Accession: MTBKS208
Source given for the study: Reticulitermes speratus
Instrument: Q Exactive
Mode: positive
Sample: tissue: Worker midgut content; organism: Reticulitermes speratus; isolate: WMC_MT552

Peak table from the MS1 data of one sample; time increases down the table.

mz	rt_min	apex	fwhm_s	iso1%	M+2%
313.1433	29.80	2.2e4	115	-	-
570.4577	29.82	2.9e4	131	-	-
616.4785	29.82	2.1e4	7	-	-
437.3190	29.86	3.0e4	15	-	-
928.5761	29.86	3.0e4	14	54	-
240.9302	29.88	2.2e4	133	-	-
544.4576	29.91	2.3e4	9	-	-
639.4839	29.97	3.8e4	15	-	-
431.2386	30.00	2.2e4	27	-	-
356.9090	30.00	2.2e4	33	-	-
804.5536	30.03	4.4e4	15	45	-
441.8884	30.03	3.0e4	137	-	-
790.5235	30.06	1.1e5	17	-	-
826.5450	30.08	2.7e4	8	-	-
555.3538	30.11	2.2e4	52	-	-
778.5382	30.16	2.6e4	13	-	-
717.5549	30.20	1.1e5	12	44	-
513.8428	30.20	2.3e4	22	-	-
332.9484	30.22	2.3e4	65	-	-
355.2845	30.24	2.3e4	66	-	-
516.4264	30.28	5.6e4	15	-	-
304.2336	30.28	3.2e4	33	-	-
304.1931	30.28	2.4e4	50	-	-
386.2536	30.28	2.1e4	91	-	-
833.5742	30.31	1.1e5	39	-	-
517.4299	30.31	3.6e4	7	-	-
304.1891	30.31	2.7e4	42	-	-
294.8671	30.34	2.7e4	40	-	-
338.9075	30.34	2.2e4	71	-	-
677.5595	30.36	5.4e4	14	51	-
692.5227	30.36	5.2e4	17	48	-
569.3638	30.39	5.4e4	12	-	-
553.3901	30.39	3.5e4	10	-	-
649.4654	30.39	2.1e4	9	-	-
570.4743	30.41	4.1e4	12	-	-
665.4397	30.44	3.1e4	10	-	-
651.4234	30.47	5.7e4	14	-	-
754.5381	30.47	3.5e4	19	-	-
635.4494	30.47	3.2e4	14	-	-
684.4574	30.50	6.0e4	12	57	-
700.4315	30.50	3.3e4	10	-	-
447.2303	30.50	2.2e4	47	-	-
422.1030	30.50	2.1e4	94	-	-
476.3067	30.53	2.5e4	102	-	-
342.9625	30.56	3.1e4	40	-	-
828.5168	30.56	2.7e4	85	-	-
319.8718	30.56	2.2e4	38	-	-
337.1964	30.56	2.1e4	102	-	-
237.1120	30.56	2.1e4	68	-	-
752.5205	30.59	4.6e4	17	-	-
350.8924	30.59	3.1e4	39	-	-
425.9141	30.59	2.4e4	40	-	-
768.4943	30.62	2.5e4	16	-	-
371.9789	30.65	2.4e4	25	-	-
246.1699	30.65	2.2e4	92	-	-
431.2384	30.67	2.7e4	94	-	-
310.9774	30.67	2.2e4	62	-	-
335.2217	30.69	2.9e4	64	-	-
876.5601	30.72	1.0e5	10	54	-
385.3467	30.72	6.1e4	10	23	-
897.4877	30.72	2.6e4	10	-	-
681.4942	30.75	3.4e4	18	-	-
881.5147	30.75	3.3e4	10	-	-
399.9794	30.75	2.3e4	32	-	-
659.5127	30.77	1.0e5	15	43	-
689.5599	30.77	6.7e4	16	-	-
304.3038	30.77	2.5e4	46	-	-
688.4916	30.80	7.6e4	12	43	-
388.3422	30.80	2.6e4	63	-	-
304.2629	30.80	2.4e4	16	-	-
845.5156	30.80	2.4e4	11	-	-
840.5608	30.83	5.3e4	17	44	-
791.5274	30.83	5.2e4	25	-	-
513.8423	30.83	2.3e4	18	-	-
307.2560	30.83	2.2e4	103	-	-
857.5164	30.86	1.1e5	12	56	-
641.5913	30.86	4.6e4	12	-	-
835.5335	30.86	3.6e4	12	54	-
873.4885	30.89	8.6e4	10	31	-
640.5880	30.89	5.5e4	14	-	-
575.5040	30.89	2.6e4	10	-	-
690.5633	30.89	2.6e4	21	-	-
515.1792	30.89	2.5e4	58	-	-
619.5177	30.89	2.4e4	8	-	-
492.4412	30.92	2.7e4	8	-	-
345.9394	30.92	2.7e4	211	-	-
752.5206	30.92	2.6e4	10	-	-
379.0976	30.95	2.6e4	68	-	-
631.5183	30.95	2.5e4	14	-	-
653.4154	30.95	2.3e4	40	-	-
310.8406	30.97	2.7e4	22	-	-
319.0548	30.97	2.3e4	130	-	-
595.5286	30.97	2.2e4	35	-	-
336.8433	31.00	2.4e4	101	-	-
562.5197	31.03	5.9e4	9	-	-
699.5055	31.03	5.8e4	10	-	-
916.5697	31.03	3.4e4	19	-	-
923.5033	31.06	1.3e5	14	61	30
780.5546	31.06	8.6e4	17	42	-
665.4394	31.06	7.1e4	12	-	-
